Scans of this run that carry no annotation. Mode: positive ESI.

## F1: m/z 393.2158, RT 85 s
375.2035 4
373.1882 5
357.1921 13
356.1800 4
355.1769 23
339.1818 12
310.1729 9
309.1692 52
308.1565 6
307.1532 31
263.1611 4
258.1189 5
248.1342 6
242.0863 6
231.1530 5
231.1258 12
230.1221 100
229.1379 5
217.1084 6
216.1053 47
213.1147 3
212.1102 22
210.0938 12
198.0934 18
194.0978 6
182.0970 10
180.0812 10
164.0847 18
154.0632 4
151.0710 4
150.0678 37
128.0810 5
116.0433 8
114.0633 3
86.0650 5
72.0473 3

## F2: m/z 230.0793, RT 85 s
201.0497 5
188.0604 4
186.0860 8
185.0764 5
185.0527 3
184.0496 3
183.0718 3
170.0383 7
169.0573 3
161.0253 3
159.0700 4
156.0527 4
148.0145 3
146.0324 4
144.0781 3
144.0061 3
143.0019 6
142.0410 3
130.0399 5
129.0026 5
128.0074 7
127.0063 100
125.9965 5
118.0377 4
116.0423 7
115.0256 3
110.0454 5
99.9927 14
95.0274 3
94.0215 3
86.0655 11
84.9967 3
83.0268 4
72.0471 4
70.0313 13
69.0235 6

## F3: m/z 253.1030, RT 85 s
253.1022 9
235.0938 18
217.0786 14
207.0930 10
192.0831 7
192.0461 21
191.0597 6
191.0230 13
190.0675 9
190.0290 83
189.0807 11
175.0416 6
174.0323 28
173.0648 15
173.0208 18
172.0547 6
172.0178 100
164.0475 11
162.0704 9
162.0326 8
158.0378 12
148.0500 10
146.0719 13
146.0359 61
144.0204 21
136.0503 7
133.0262 6
130.0394 9
127.0043 6
120.0543 12
118.0380 15
116.0214 11
112.0224 21
110.0426 11
105.0401 6
91.0240 8

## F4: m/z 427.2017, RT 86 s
409.1906 8
391.1772 35
389.1653 23
373.1672 22
371.1540 12
345.1670 9
344.1578 26
343.1545 100
342.1448 8
341.1434 28
292.1058 12
276.0760 8
265.1398 9
264.1100 22
246.0939 9
244.0822 12
230.1222 43
228.0863 8
228.0524 9
216.1050 75
212.1104 15
198.0930 25
198.0735 13
194.0969 9
186.0854 8
185.0761 13
182.0979 13
180.0811 17
166.0637 15
164.0844 18
154.0616 8
150.0670 45
136.0499 13
127.0087 7
120.0540 21
70.0315 8

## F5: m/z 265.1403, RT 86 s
246.1531 4
179.0539 3
172.0526 2
169.0638 3
166.0641 6
164.0458 3
160.0525 4
152.0504 3
151.0526 12
147.0902 2
146.0370 6
137.0361 4
136.0369 5
133.0405 2
132.0584 3
130.9740 2
127.0061 3
123.0554 5
122.0461 3
121.0575 7
120.0537 100
112.0116 2
110.0430 9
109.0372 5
107.0194 2
105.0402 7
103.0258 6
98.9444 3
95.0202 3
93.0137 2
91.0221 4
86.0638 5
84.9972 4
84.0516 2
72.0473 13
70.0301 5

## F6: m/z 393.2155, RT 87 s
375.2036 3
373.1888 5
357.1926 9
356.1795 4
355.1771 22
339.1809 9
337.1659 4
311.1820 3
310.1721 7
309.1690 44
308.1555 5
307.1533 28
263.1611 5
258.1190 5
248.1337 5
242.0862 6
231.1257 12
230.1219 100
229.1378 5
217.1095 4
216.1055 39
213.1149 4
212.1099 21
210.0938 9
198.0933 15
194.0976 6
182.0968 10
180.0809 8
168.0803 3
164.0848 17
154.0635 3
151.0710 4
150.0677 33
128.0813 4
116.0435 9
86.0652 4

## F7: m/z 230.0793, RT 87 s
188.0517 3
186.0830 4
185.0535 3
183.0419 4
182.1079 3
172.0631 3
172.0433 3
170.0392 7
168.0582 3
159.0678 5
159.0442 3
158.0690 4
157.0521 2
156.0542 3
155.0369 4
152.9883 2
144.0553 5
143.0036 10
130.0385 6
129.0032 2
128.0088 6
127.0061 100
126.0010 3
124.9907 2
115.0272 4
112.0577 2
110.0415 4
105.0434 3
99.9922 10
91.0224 2
86.0661 8
84.9958 3
83.0295 3
70.0306 6
69.0236 5
67.0081 2

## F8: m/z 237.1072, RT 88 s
237.1062 3
221.0986 2
192.0452 23
176.0510 4
175.0982 3
175.0354 4
174.0338 60
171.0338 8
164.0489 4
159.0467 2
158.0363 3
148.0521 8
147.0399 10
146.0358 100
143.0352 3
132.0543 2
132.0189 4
131.0421 2
130.0388 3
127.0075 2
120.0533 4
118.0381 35
117.0294 6
91.0234 2
86.0656 2

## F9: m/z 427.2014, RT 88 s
409.1864 7
392.1823 9
391.1795 35
389.1663 8
374.1697 6
373.1660 19
355.1552 5
345.1652 6
344.1573 21
343.1556 100
341.1421 18
297.1479 8
292.1054 7
276.0767 5
265.1407 12
264.1082 17
246.0964 9
244.0804 17
230.1221 17
228.0867 5
217.1093 9
216.1054 65
212.1095 7
198.0928 27
185.0772 6
182.0966 17
180.0808 16
171.0587 5
166.0647 12
164.0843 12
154.0647 6
150.0676 51
136.0514 7
132.0564 5
120.0532 19
114.0636 6

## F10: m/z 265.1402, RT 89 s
250.1251 3
246.1547 3
218.1105 3
189.0483 3
175.0999 3
175.0607 3
172.0470 2
167.0461 3
166.0628 7
160.0550 4
151.0521 3
146.0363 9
145.0583 3
144.0579 3
136.0360 7
135.0540 2
134.0697 3
130.9762 3
130.0370 3
127.0072 3
125.9986 3
122.0428 4
121.0565 11
120.0542 100
118.0389 3
116.0449 2
110.0429 9
105.0413 7
103.0255 14
93.0383 6
91.0224 3
86.0647 2
84.9959 2
84.0514 2
72.0474 11
70.0322 3

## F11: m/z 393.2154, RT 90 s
373.1878 5
357.1918 7
356.1790 4
355.1770 24
339.1806 6
337.1657 3
310.1726 7
309.1685 33
308.1575 5
307.1532 33
258.1191 4
248.1346 4
242.0870 5
231.1259 12
230.1220 100
229.1377 5
217.1086 3
216.1052 27
213.1145 3
212.1101 19
210.0943 7
198.0933 11
194.0977 6
184.0765 3
182.0973 6
180.0810 6
170.0954 3
170.0599 3
168.0799 3
164.0849 14
154.0624 3
150.0676 23
128.0807 4
116.0428 9
98.0666 3
86.0654 5

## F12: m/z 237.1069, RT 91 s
208.1250 3
194.1092 2
193.0487 3
192.0451 30
176.0493 3
175.0367 5
174.0341 55
172.0532 2
171.0374 3
164.0482 5
156.0204 2
148.0505 5
147.0391 11
146.0357 100
143.0374 3
133.0266 3
132.0553 2
132.0199 4
130.9749 2
130.0393 2
128.0432 2
120.0528 3
119.0413 4
118.0380 35
117.0300 7
91.0232 6

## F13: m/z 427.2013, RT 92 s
409.1893 8
392.1827 7
391.1776 38
389.1655 6
374.1676 5
373.1656 19
345.1660 5
344.1579 20
343.1555 100
341.1428 13
297.1477 9
292.1051 9
265.1404 10
264.1077 17
246.0964 10
244.0806 11
230.1184 13
228.0862 5
217.1069 8
216.1055 63
212.1104 5
198.0932 22
198.0732 15
196.0765 5
194.0984 4
182.0969 16
180.0809 13
171.0597 6
166.0647 11
164.0846 10
154.0625 5
151.0714 6
150.0677 56
136.0513 6
120.0539 19
86.0653 5

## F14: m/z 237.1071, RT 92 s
208.1270 5
194.1100 3
193.0474 3
192.0448 26
176.0495 3
175.0367 7
174.0336 67
171.0352 4
164.0489 5
159.0446 3
148.0504 7
147.0398 7
146.0356 100
143.0365 2
132.0179 2
130.0380 3
120.0531 4
119.0404 4
118.0378 44
117.0306 6
91.0230 4

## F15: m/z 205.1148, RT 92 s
174.0703 5
161.0557 9
160.0529 100
159.0450 16
147.0432 2
146.0352 4
144.0543 3
143.0477 7
142.0406 8
134.0352 3
133.0389 3
132.0549 15
131.0464 2
130.0403 6
118.0363 3
117.0301 7
115.0271 13
107.0195 3
105.0411 5
95.0564 3

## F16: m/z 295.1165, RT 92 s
278.0883 3
257.0765 3
238.0819 3
232.0807 9
230.1240 3
194.1207 2
189.0545 4
188.0510 4
186.0710 14
185.0788 3
183.0719 3
174.0332 2
171.0706 3
166.0638 10
158.0373 3
149.0362 3
147.0371 2
146.0363 9
137.0545 6
136.0505 100
131.0237 5
130.0285 4
121.0567 8
120.0538 96
120.0249 2
119.0220 16
118.0384 3
110.0434 3
107.0207 4
103.0247 6
91.0233 17
86.0651 4
84.0131 17

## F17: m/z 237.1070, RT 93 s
208.1275 2
193.0500 4
192.0452 22
176.0511 3
175.0379 9
174.0332 77
171.0346 4
164.0504 3
148.0502 6
147.0389 11
146.0359 100
136.0506 2
132.0200 4
130.0388 5
120.0537 3
119.0410 2
118.0381 34
117.0303 4
91.0242 5

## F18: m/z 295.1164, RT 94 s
278.0886 3
232.0795 7
230.1177 3
189.0550 4
188.0518 3
186.0713 13
185.0789 2
166.0645 11
149.0372 4
146.0354 5
144.0558 2
137.0534 6
136.0510 71
131.0242 7
130.0255 4
121.0574 9
120.0539 100
119.0222 11
110.0428 2
107.0212 5
103.0255 9
91.0239 9
86.0648 5
84.0125 14

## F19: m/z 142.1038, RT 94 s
127.0829 9
126.0654 13
125.9974 33
122.0079 8
121.0019 36
116.9924 27
116.0232 7
98.0031 9
97.9380 8
84.0488 9
84.0146 20
72.0482 100

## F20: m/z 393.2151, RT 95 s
373.1883 6
357.1908 4
356.1794 4
355.1764 26
339.1801 5
337.1652 3
310.1720 4
309.1689 22
308.1565 6
307.1534 35
248.1352 5
242.0862 6
232.1287 2
231.1253 11
230.1220 100
229.1373 6
216.1053 15
213.1141 3
212.1103 17
210.0939 4
198.0940 5
194.0977 5
194.0607 3
184.0762 2
182.0972 3
180.0824 3
170.0952 2
170.0590 3
168.0813 3
164.0846 15
156.0434 2
150.0675 13
128.0814 4
120.0541 3
116.0433 10
86.0659 4

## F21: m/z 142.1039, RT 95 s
126.0705 41
126.0028 31
121.0027 42
116.9930 100
115.0257 39
113.0058 29
107.9870 28
97.0012 18
94.0456 17
84.0477 37
72.0475 93

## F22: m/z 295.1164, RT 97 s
278.0883 3
232.0799 9
230.1227 5
194.1220 4
187.0725 3
186.0711 17
185.0771 2
166.0637 10
149.0341 3
146.0348 3
137.0539 5
136.0504 50
131.0235 9
130.0238 5
121.0567 7
120.0538 100
119.0223 9
110.0436 2
107.0206 4
103.0248 10
91.0241 8
86.0650 3
84.0129 17

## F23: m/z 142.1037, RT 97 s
128.0365 13
127.0792 11
126.0697 17
125.9997 36
121.0013 57
116.9938 15
113.0027 13
112.0691 13
104.9737 12
97.0363 11
72.0475 100
69.0358 10

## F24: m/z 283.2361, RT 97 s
251.0901 3
233.0144 3
225.1627 11
224.1584 100
207.1319 2
206.1442 4
199.0665 3
196.1621 13
185.0773 2
181.1012 3
172.0547 2
171.0115 2
164.0935 2
162.0363 2
160.0539 3
156.0527 2
155.0777 4
154.0748 22
152.9998 3
146.0350 2
143.0930 3
136.0576 2
128.0919 5
127.0801 7
127.0078 5
126.0763 91
125.9997 2
120.0532 4
110.0435 6
107.0230 4
105.0408 2
97.0351 10
86.0646 3
81.0375 2
72.0474 10
70.0310 4

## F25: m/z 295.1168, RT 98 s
286.1386 2
238.0804 4
232.0802 12
230.1227 5
212.1063 3
194.1216 4
186.0728 12
185.0769 5
170.0490 2
169.0413 3
166.0637 11
159.0472 3
158.0373 3
156.0525 4
149.0356 2
148.0502 2
147.0399 2
146.0366 5
137.0544 7
136.0505 87
131.0239 7
130.0578 3
130.0249 7
129.0754 2
125.9967 3
121.0572 6
121.0396 3
120.0537 100
119.0221 15
110.0431 6
107.0214 4
103.0258 5
91.0237 18
86.0649 5
85.0163 2
84.0129 18

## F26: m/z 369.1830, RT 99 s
328.0616 3
296.0676 3
283.0371 8
230.1202 3
212.0478 2
205.1146 26
192.0863 3
192.0385 8
188.0504 2
186.0692 2
185.0782 8
175.0966 3
174.0726 4
169.0508 3
165.0418 15
164.0862 10
163.9791 6
162.0333 2
161.0566 15
160.0536 100
159.0430 2
156.0532 2
146.0359 5
136.0512 8
134.0349 3
132.0533 5
130.0619 4
129.0795 3
123.0369 5
122.0331 61
121.0601 2
120.0533 5
110.0435 6
95.0181 4
86.0662 4
84.0134 3

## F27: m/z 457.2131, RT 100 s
422.1939 9
421.1900 32
403.1758 20
375.1769 9
374.1700 28
373.1674 100
327.1592 10
297.1312 15
295.1527 13
281.1082 10
280.1049 56
262.0929 15
250.1300 6
244.0818 6
238.0560 7
232.0795 7
218.0630 9
214.0678 31
212.1107 8
210.0944 14
208.0423 8
187.0551 18
178.0659 8
166.0641 6
160.0536 7
156.0439 8
148.0510 7
138.0306 16
137.0543 11
136.0509 65
130.0598 6
127.0101 8
121.0376 15
120.0536 6
107.0212 10
86.0648 8

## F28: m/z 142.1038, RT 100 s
131.0121 18
128.0295 25
126.0667 43
126.0001 27
121.0027 73
116.9935 60
115.0266 26
112.0730 31
111.9933 27
107.9856 25
98.9785 19
97.0333 18
93.0092 18
84.0137 28
72.0471 100

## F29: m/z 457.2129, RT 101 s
422.1932 9
421.1916 26
403.1780 14
375.1761 8
374.1711 23
373.1670 100
327.1605 12
297.1331 11
295.1517 11
281.1074 8
280.1043 56
278.1240 6
278.0871 8
263.0961 6
262.0936 11
258.1249 7
246.0976 5
232.0798 10
218.0643 6
215.0693 6
214.0682 28
212.1111 7
210.0948 19
208.0407 11
188.0538 8
187.0564 17
166.0642 7
159.0587 9
156.0437 7
148.0522 9
138.0299 16
137.0541 7
136.0505 55
121.0386 12
120.0533 10
107.0202 8

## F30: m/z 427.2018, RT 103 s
409.1914 6
392.1821 6
391.1788 26
374.1722 5
373.1655 19
345.1684 5
344.1579 21
343.1554 100
341.1406 8
297.1470 8
292.1054 9
265.1397 9
264.1087 21
246.0965 11
244.0811 12
230.1190 6
230.1030 6
228.0840 6
217.1084 9
216.1054 66
202.0668 6
199.0937 4
198.0930 27
198.0724 19
196.0768 5
182.0974 12
180.0818 16
171.0598 5
166.0641 9
164.0835 7
162.0691 5
154.0636 9
151.0711 7
150.0676 49
120.0541 25
72.0475 5

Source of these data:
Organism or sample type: Amanita porphyria
MS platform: impact HD
Sample: setting: wild collected, mushroom festival, rural; extract: methanol; material: mushroom fruiting body tissue
Title: Mount Pisgah Mushrooms 2019 Samples
